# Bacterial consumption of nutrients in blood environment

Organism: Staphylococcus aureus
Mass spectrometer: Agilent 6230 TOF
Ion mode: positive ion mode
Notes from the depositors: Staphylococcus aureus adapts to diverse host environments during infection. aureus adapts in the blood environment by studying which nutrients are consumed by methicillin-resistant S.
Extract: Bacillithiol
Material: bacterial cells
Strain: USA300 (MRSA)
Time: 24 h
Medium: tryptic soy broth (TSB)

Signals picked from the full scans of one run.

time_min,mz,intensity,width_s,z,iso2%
21.43,184.092,1.1e4,48,-,-
21.45,245.057,6.9e3,36,-,-
21.48,227.127,7.7e3,150,-,-
21.52,305.128,7.3e3,14,-,-
21.52,120.067,7.3e3,20,-,-
21.55,209.079,6.1e3,26,-,-
21.55,195.114,6.0e3,12,-,-
21.57,279.073,8.8e3,12,-,-
21.60,242.091,1.6e4,32,-,-
21.62,224.095,6.1e3,15,-,-
21.63,178.133,8.8e3,19,-,-
21.63,285.087,6.7e3,35,-,-
21.72,209.083,6.4e3,11,-,-
21.73,103.124,1.1e4,17,-,-
21.75,195.117,6.3e3,7,-,-
21.78,148.578,1.2e4,255,-,-
21.82,221.119,7.6e3,245,-,-
21.82,305.127,7.1e3,6,-,-
21.83,143.006,1.0e4,14,-,-
21.83,500.694,9.0e3,23,-,-
21.87,150.126,7.0e3,50,-,-
21.90,195.115,6.3e3,12,-,-
21.93,217.013,5.9e3,26,-,-
21.93,150.120,5.7e3,8,-,-
22.02,112.059,6.5e3,99,-,-
22.03,209.082,7.0e3,6,-,-
22.05,500.694,7.8e3,12,-,-
22.07,279.073,9.5e3,51,-,-
22.08,178.133,8.7e3,12,-,-
22.10,195.119,6.9e3,24,-,-
22.13,177.094,9.5e3,10,-,-
22.18,170.090,5.9e3,62,-,-
22.22,322.183,9.9e3,30,-,-
22.22,243.114,8.1e3,194,-,-
22.27,245.057,6.8e3,11,-,-
22.32,83.054,1.9e4,10,-,-
22.33,150.125,6.2e3,47,-,-
22.35,305.122,7.3e3,11,-,-
22.35,285.085,5.9e3,16,-,-
22.42,204.013,6.6e3,53,-,-
22.43,227.125,6.2e3,17,-,-
22.47,242.092,1.6e4,135,-,-
22.47,195.115,6.3e3,10,-,-
22.50,305.128,8.0e3,8,-,-
22.58,178.132,9.6e3,76,-,-
22.60,209.080,6.7e3,7,-,-
22.65,184.092,1.1e4,53,-,-
22.70,258.045,8.0e3,61,-,-
22.70,224.095,6.5e3,9,-,-
22.71,500.694,7.9e3,16,-,-
22.73,195.114,6.2e3,13,-,-
22.75,167.094,8.7e3,362,-,-
22.80,209.083,7.3e3,22,-,-
22.86,103.125,1.2e4,28,-,-
22.88,224.096,6.0e3,18,-,-
22.90,76.047,9.8e3,531,-,-
22.93,195.118,6.4e3,24,-,-
22.93,150.126,6.2e3,15,-,-
22.98,285.085,5.8e3,11,-,-
23.00,258.043,7.8e3,12,-,-
23.00,285.088,7.3e3,47,-,-
23.06,360.168,6.3e3,82,-,-
23.08,242.094,1.5e4,11,-,-
23.10,305.128,7.6e3,22,-,-
23.11,170.090,5.8e3,49,-,-
23.15,500.694,8.4e3,13,-,-
23.20,245.057,6.9e3,31,-,-
23.26,103.124,1.1e4,9,-,-
23.30,209.079,6.1e3,30,-,-
23.33,305.128,7.9e3,21,-,-
23.35,217.013,6.1e3,45,-,-
23.40,285.086,6.5e3,20,-,-
23.43,500.694,8.5e3,38,-,-
23.56,209.085,6.4e3,16,-,-
23.60,195.115,6.1e3,11,-,-
23.68,245.057,6.4e3,13,-,-
23.68,285.085,5.9e3,14,-,-
23.70,224.095,6.4e3,20,-,-
23.76,150.126,6.1e3,40,-,-
23.80,103.124,1.1e4,14,-,-
23.80,144.119,8.0e3,16,-,-
23.86,195.119,7.2e3,11,-,-
23.88,150.120,5.7e3,8,-,-
